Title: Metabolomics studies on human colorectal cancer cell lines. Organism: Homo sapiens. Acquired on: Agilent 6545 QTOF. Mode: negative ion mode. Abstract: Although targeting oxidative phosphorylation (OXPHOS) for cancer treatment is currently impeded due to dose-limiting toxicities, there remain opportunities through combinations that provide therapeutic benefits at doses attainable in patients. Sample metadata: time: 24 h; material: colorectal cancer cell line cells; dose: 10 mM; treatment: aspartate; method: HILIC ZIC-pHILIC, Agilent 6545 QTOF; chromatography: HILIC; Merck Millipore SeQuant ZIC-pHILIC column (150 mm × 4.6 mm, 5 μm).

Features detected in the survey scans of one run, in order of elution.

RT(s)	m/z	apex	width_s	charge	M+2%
126	224.020	1.1e4	9	-	-
126	189.031	1.0e4	9	-	-
126	526.073	9.9e3	6	-	-
126	206.010	9.7e3	7	-	-
126	238.050	9.6e3	7	-	-
126	282.043	9.5e3	7	-	-
126	138.033	9.3e3	9	-	-
126	405.073	9.2e3	4	-	-
126	853.173	9.0e3	7	-	-
126	707.599	8.4e3	5	-	-
126	165.019	8.3e3	10	-	-
126	816.157	8.1e3	7	-	-
126	325.540	7.9e3	7	-	-
126	425.588	7.6e3	6	-	-
126	298.056	7.4e3	5	-	-
126	376.030	6.5e3	6	-	-
126	189.047	6.3e3	9	-	-
126	121.030	6.2e3	10	-	-
126	1035.144	6.0e3	5	-	-
126	345.087	5.9e3	7	-	-
126	304.041	5.7e3	3	-	-
126	611.421	5.6e3	5	-	-
126	834.166	5.4e3	5	-	-
126	334.546	5.4e3	4	-	-
126	139.019	5.3e3	7	-	-
126	316.048	5.1e3	7	-	-
126	808.148	5.1e3	5	-	-
126	554.084	5.1e3	6	-	-
126	206.026	5.0e3	5	-	-
126	165.036	4.7e3	10	-	-
126	556.104	4.7e3	6	-	-
126	478.398	4.6e3	4	-	-
126	139.999	4.5e3	12	-	-
126	281.056	4.3e3	7	-	-
126	376.053	4.0e3	6	-	-
126	386.072	4.0e3	5	-	-
126	300.051	3.9e3	5	-	-
126	671.101	3.9e3	6	-	-
126	147.009	3.8e3	7	-	-
126	630.117	3.7e3	5	-	-
126	281.548	3.6e3	5	-	-
126	94.993	3.6e3	86	-	-
126	181.010	3.5e3	15	-	-
126	490.080	3.4e3	3	-	-
126	722.159	3.3e3	5	-	-
126	623.101	3.3e3	6	-	-
126	472.392	3.2e3	3	-	-
126	299.064	2.2e3	4	-	-
127	164.051	8.3e3	11	-	-
127	325.046	8.2e3	8	-	-
127	688.115	6.9e3	5	-	-
127	457.071	4.4e3	5	-	-
127	594.960	4.3e3	11	-	-
127	158.009	3.9e3	9	-	-
127	450.091	3.6e3	9	-	-
127	124.988	3.6e3	7	-	-
127	467.072	3.6e3	9	-	-
127	871.187	3.3e3	5	-	-
127	467.094	3.0e3	3	-	-
127	313.050	2.7e3	5	-	-
127	735.118	2.3e3	9	-	-
127	208.025	1.0e4	13	-	-
127	225.005	7.8e3	9	-	-
127	240.014	2.3e3	12	-	-
128	236.010	4.0e3	10	-	-
129	471.730	3.8e3	7	-	-
129	1007.001	3.5e3	34	-	-
129	240.999	3.4e3	10	-	-
129	268.029	4.1e3	19	-	-
129	86.023	3.5e3	5	-	-
129	456.081	2.9e3	17	-	-
129	197.009	2.2e3	7	-	-
129	316.553	2.1e3	5	-	-
130	208.042	5.8e3	13	-	-
131	268.009	8.1e3	18	-	-
133	209.008	3.4e3	57	-	-
133	600.157	2.3e3	25	-	-
133	239.159	2.5e3	24	-	-
134	294.986	3.4e3	7	-	-
134	251.049	3.3e3	5	-	-
135	407.112	2.4e3	5	-	-
136	562.900	2.9e3	6	-	-
137	280.985	5.2e3	7	-	-
138	451.101	3.2e3	12	-	-
138	254.016	2.4e3	3	-	-
138	139.015	2.2e3	8	-	-
139	562.873	6.1e3	71	-	-
139	419.103	3.8e3	4	-	-
139	250.976	2.5e3	12	-	-
140	603.986	2.6e3	7	-	-
140	331.000	2.2e3	25	-	-
142	247.454	4.1e3	7	-	-
142	164.999	3.4e3	4	-	-
142	478.071	2.4e3	13	-	-
143	544.992	2.9e3	19	-	-
146	471.966	3.9e3	19	-	-
146	807.991	3.1e3	69	-	-
146	112.015	3.0e3	34	-	-
147	594.990	2.2e3	7	-	-
148	419.102	2.5e3	4	-	-
148	444.997	3.0e3	7	-	-
148	603.985	2.8e3	5	-	-
149	245.918	2.4e3	60	-	-
150	166.054	3.7e3	57	-	-
150	250.977	3.1e3	6	-	-
150	562.899	2.9e3	5	-	-
151	426.080	2.4e3	17	-	-
152	634.103	2.2e3	9	-	-
152	86.011	9.2e3	64	-	-
152	352.098	4.5e3	20	-	-
152	129.021	3.1e3	49	-	-
154	294.983	4.2e3	53	-	-
154	130.017	9.5e3	43	-	-
156	207.995	3.3e3	56	-	-
157	217.001	2.2e3	41	-	-
158	218.993	9.2e3	43	-	-
158	416.111	5.3e3	28	-	-
158	130.031	4.8e3	44	-	-
158	295.002	2.3e3	14	-	-
158	217.997	6.5e3	46	-	-
158	219.011	4.8e3	47	-	-
158	165.000	4.0e3	35	-	-
158	218.015	3.7e3	40	-	-
158	603.987	2.9e3	15	-	-
159	828.990	3.2e3	68	-	-
159	111.001	2.8e3	57	-	-
160	418.099	7.7e3	7	-	-
160	938.004	3.5e3	69	-	-
160	311.189	3.2e3	32	-	-
160	132.923	2.9e3	51	-	-
161	498.953	6.5e3	47	-	-
161	122.981	2.4e3	38	-	-
161	198.954	2.2e3	39	-	-
161	444.996	3.0e3	14	-	-
161	233.039	2.4e3	3	-	-
162	247.461	4.0e3	10	-	-
163	175.020	3.2e3	41	-	-
165	352.097	5.7e3	25	-	-
165	141.924	2.7e3	67	-	-
165	164.003	2.6e3	30	-	-
165	581.958	2.5e3	62	-	-
167	166.070	2.2e3	44	-	-
168	164.984	7.6e3	51	-	-
168	131.028	6.0e3	25	-	-
168	122.967	4.0e3	53	-	-
169	469.944	2.9e3	59	-	-
169	494.995	2.6e3	5	-	-
170	352.076	9.9e3	47	-	-
171	233.039	2.2e3	20	-	-
171	174.024	3.0e3	45	-	-
172	418.099	6.5e3	4	1	-
173	105.017	3.2e3	43	-	-
173	188.939	2.4e3	40	-	-
173	471.942	8.6e3	52	-	-
173	208.991	4.2e3	53	-	-
175	164.003	2.4e3	11	-	-
175	471.966	4.3e3	19	-	-
175	163.988	4.0e3	46	-	-
175	353.079	2.7e3	49	-	-
176	498.979	2.7e3	12	-	-
177	560.900	6.3e3	13	-	-
177	175.003	2.3e3	39	-	-
178	87.007	9.2e3	47	-	-
178	339.925	4.3e3	70	-	-
179	87.018	4.6e3	47	-	-
179	436.110	4.1e3	7	-	-
179	115.920	2.7e3	55	-	-
179	391.095	2.5e3	10	-	-
180	135.971	5.3e3	64	-	-
180	135.985	2.7e3	62	-	-
180	250.977	2.7e3	30	-	-
181	433.067	4.7e3	16	-	-
181	419.083	3.2e3	10	-	-
181	235.026	2.2e3	29	-	-
181	126.919	3.3e3	53	-	-
181	191.017	2.9e3	10	-	-
182	126.905	6.0e3	52	-	-
182	128.035	4.5e3	57	-	-
182	391.092	2.6e3	16	-	-
183	433.092	2.3e3	24	-	-
184	247.455	4.1e3	9	-	-
184	806.508	2.8e3	3	-	-
184	113.061	2.4e3	7	-	-
185	594.988	2.8e3	16	-	-
186	90.021	3.8e3	53	-	-
186	344.999	3.1e3	76	-	-
186	223.188	2.4e3	13	-	-
186	892.607	2.3e3	4	-	-
186	267.179	2.2e3	6	-	-
186	644.958	5.7e3	101	-	-
186	238.127	3.6e3	19	-	-
186	904.614	2.7e3	14	-	-
188	832.513	4.8e3	7	-	-
188	389.099	2.3e3	5	-	-
188	544.990	3.6e3	12	-	-
188	297.174	2.5e3	6	-	-
189	796.521	3.7e3	8	-	-
189	250.981	2.4e3	6	-	-
190	900.567	2.9e3	6	-	-
191	535.306	3.4e3	5	-	-
191	705.482	2.4e3	6	-	-
192	906.629	3.3e3	18	-	-
192	711.483	3.0e3	11	-	-
192	779.515	8.8e3	12	-	-
192	535.282	6.4e3	19	1	-
192	120.053	4.0e3	7	-	-
192	661.437	2.9e3	12	-	-
192	994.933	2.4e3	13	-	-
192	1135.711	2.3e3	11	-	-
192	328.235	2.1e3	3	-	-
193	914.580	5.9e3	26	-	-
193	918.607	2.4e3	14	-	-
194	489.301	9.1e3	7	-	-
194	713.494	6.1e3	11	-	-
194	1191.765	5.9e3	20	1	38
194	699.979	4.6e3	28	-	-
194	797.531	3.6e3	12	-	-
194	712.986	3.2e3	16	-	-
194	553.232	3.2e3	15	-	-
194	706.485	2.9e3	16	-	-
194	685.475	2.7e3	9	-	-
194	331.000	2.4e3	9	-	-
194	745.497	8.7e3	24	-	-
194	656.424	8.2e3	20	1	-
194	671.464	6.9e3	29	-	-
194	899.579	5.6e3	28	1	81
194	475.404	3.1e3	28	-	-
194	395.266	3.0e3	10	-	-
194	544.444	2.9e3	11	-	-
194	937.575	2.6e3	18	-	-
195	673.482	1.1e4	32	1	-
195	831.499	6.9e3	28	-	-
195	475.312	5.1e3	12	-	-
195	876.563	4.9e3	4	-	-
195	545.455	3.7e3	20	-	-
195	565.542	2.1e3	5	-	-
196	913.575	1.2e4	29	-	-
196	873.568	7.8e3	9	-	-
196	784.512	6.1e3	33	1	-
196	713.993	4.3e3	24	-	-
196	851.557	3.6e3	14	-	-
196	851.600	3.5e3	9	-	-
196	759.517	3.3e3	7	-	-
196	66.020	2.8e3	27	-	-
196	644.985	2.7e3	6	-	-
196	1176.772	2.7e3	13	-	-
196	922.612	2.6e3	20	-	-
196	393.769	2.5e3	9	-	-
196	714.020	2.5e3	5	-	-
196	855.502	1.0e4	21	1	-
196	832.504	6.4e3	29	-	-
196	826.557	4.8e3	39	-	-
196	858.614	4.5e3	39	-	-
196	383.351	4.5e3	26	-	-
196	667.373	3.9e3	21	-	-
196	531.468	3.6e3	24	-	-
196	647.462	3.4e3	25	-	-
196	732.488	3.1e3	26	-	-
196	944.938	2.2e3	20	-	-
197	898.596	7.1e3	26	-	-
197	543.439	6.0e3	30	-	-
197	496.246	6.0e3	30	-	-
197	591.374	4.8e3	27	-	-
197	877.600	4.7e3	7	-	-
197	561.503	4.1e3	37	-	-
197	534.388	4.1e3	22	-	-
197	719.484	4.1e3	12	-	-
197	283.205	2.5e3	16	-	-
197	660.623	2.3e3	10	-	-
198	839.548	5.5e3	39	-	-
198	741.530	5.4e3	39	-	-
198	395.243	5.0e3	31	-	-
198	420.251	4.5e3	36	-	-
198	433.162	3.8e3	14	-	-
198	609.384	3.6e3	21	-	-
198	1175.769	3.2e3	16	-	-
198	535.306	3.0e3	5	-	-
198	580.511	2.8e3	18	-	-
198	743.368	2.4e3	9	-	-
198	908.634	2.4e3	18	-	-
198	564.545	8.0e3	35	-	-
198	421.225	8.0e3	15	-	-
198	433.139	5.9e3	37	1	-
198	712.485	5.8e3	11	-	-
198	421.250	5.6e3	14	-	-
198	758.497	5.4e3	37	-	-
198	645.450	4.6e3	37	-	-
198	644.595	4.3e3	28	1	-
198	632.594	3.8e3	33	-	-
198	550.517	3.1e3	24	-	-
198	381.233	3.0e3	9	-	-
198	798.535	2.9e3	24	-	-
198	571.243	2.5e3	13	-	-
199	535.517	1.2e4	32	-	-
199	534.488	1.1e4	31	-	-
199	727.539	8.3e3	37	-	-
199	474.426	7.0e3	26	-	-
199	618.580	5.2e3	28	-	-
199	878.597	4.8e3	39	-	-
199	801.565	4.0e3	27	-	-
199	592.577	3.9e3	34	-	-
199	618.609	3.5e3	26	-	-
199	733.506	2.9e3	17	-	-
199	668.374	2.5e3	18	-	-
200	803.570	9.1e3	38	-	-
200	876.620	8.6e3	51	-	-
200	370.277	8.4e3	42	-	-
200	808.548	8.2e3	20	-	-
200	221.172	7.5e3	40	-	-
200	533.387	7.3e3	26	-	-
200	195.005	4.7e3	66	-	-
200	758.565	4.7e3	44	1	-
200	370.300	4.6e3	10	-	-
200	734.506	4.5e3	37	-	-
200	880.596	3.8e3	43	-	-
200	697.483	3.5e3	32	-	-
200	222.158	3.2e3	16	-	-
200	629.229	3.0e3	15	-	-
200	879.580	3.0e3	14	-	-
200	902.638	2.9e3	24	-	-
200	923.607	2.2e3	6	-	-
200	419.250	1.0e4	34	-	-
200	522.485	5.4e3	32	-	-
200	739.509	5.4e3	32	-	-
200	737.510	4.5e3	10	-	-
200	754.564	4.3e3	39	-	-
200	831.532	3.9e3	7	-	-
200	508.498	3.6e3	27	-	-
200	635.614	3.5e3	26	-	-
200	851.584	3.4e3	15	-	-
200	920.600	3.4e3	24	-	-
200	783.646	3.0e3	8	-	-
200	592.376	2.9e3	18	-	-
200	280.263	2.6e3	16	-	-
200	719.519	2.4e3	7	-	-
201	841.539	9.2e3	38	-	-
201	309.278	7.5e3	33	-	-
201	824.656	6.3e3	34	-	-
201	730.545	6.2e3	40	-	-
201	522.516	4.4e3	29	-	-
201	339.326	4.1e3	37	-	-
201	719.481	3.9e3	17	-	-
201	808.652	2.6e3	20	-	-
201	675.493	2.6e3	18	-	-
201	112.999	2.4e3	8	-	-
201	662.632	2.3e3	9	-	-
202	740.524	1.1e4	37	-	-
202	830.589	9.3e3	41	1	-
202	539.522	9.3e3	32	-	-
202	699.553	8.7e3	36	-	-
202	530.489	8.5e3	13	-	-
202	729.556	7.4e3	36	-	-
202	495.268	6.9e3	11	-	-
202	309.219	6.9e3	24	-	-
202	725.520	6.7e3	38	-	-
202	828.573	6.6e3	38	1	-
202	659.507	6.6e3	32	1	-
202	796.559	6.4e3	41	-	-
202	800.553	6.1e3	38	-	-
202	852.572	5.8e3	32	1	-
202	713.505	5.5e3	11	-	-
202	356.261	4.8e3	35	-	-
202	327.183	4.2e3	15	-	-
202	60.994	4.0e3	69	-	-
202	688.489	4.0e3	38	-	-
202	755.567	3.4e3	40	-	-
202	554.513	3.2e3	34	-	-
202	672.609	3.0e3	26	-	-
202	782.566	2.9e3	37	-	-
202	527.444	2.8e3	21	-	-
202	736.509	7.4e3	26	-	-
202	340.202	7.2e3	43	-	-
202	437.257	6.9e3	40	-	-
202	854.584	5.7e3	28	1	85
202	591.580	5.3e3	29	-	-
202	131.008	4.8e3	77	-	-
202	397.224	3.7e3	32	-	-
202	313.170	3.4e3	11	-	-
202	523.489	2.5e3	14	-	-
202	254.220	2.4e3	11	-	-
203	874.650	1.1e4	7	-	-
203	717.522	1.0e4	44	-	-
203	634.610	7.3e3	29	-	-
203	508.471	6.4e3	31	1	-
203	702.529	5.5e3	44	-	-
203	782.644	5.2e3	32	-	-
203	828.684	4.3e3	43	-	-
203	812.659	4.2e3	37	-	-
203	809.549	4.0e3	6	-	-
203	666.636	4.0e3	32	-	-
203	827.560	3.1e3	23	-	-
204	807.587	1.1e4	45	1	-
204	752.549	9.0e3	37	-	-
204	780.559	8.0e3	47	-	-
204	798.641	7.7e3	36	-	-
204	698.502	6.4e3	20	-	-
204	876.672	5.5e3	47	-	-
204	112.986	5.1e3	26	-	-
204	800.654	4.6e3	32	1	-
204	634.640	4.5e3	30	-	-
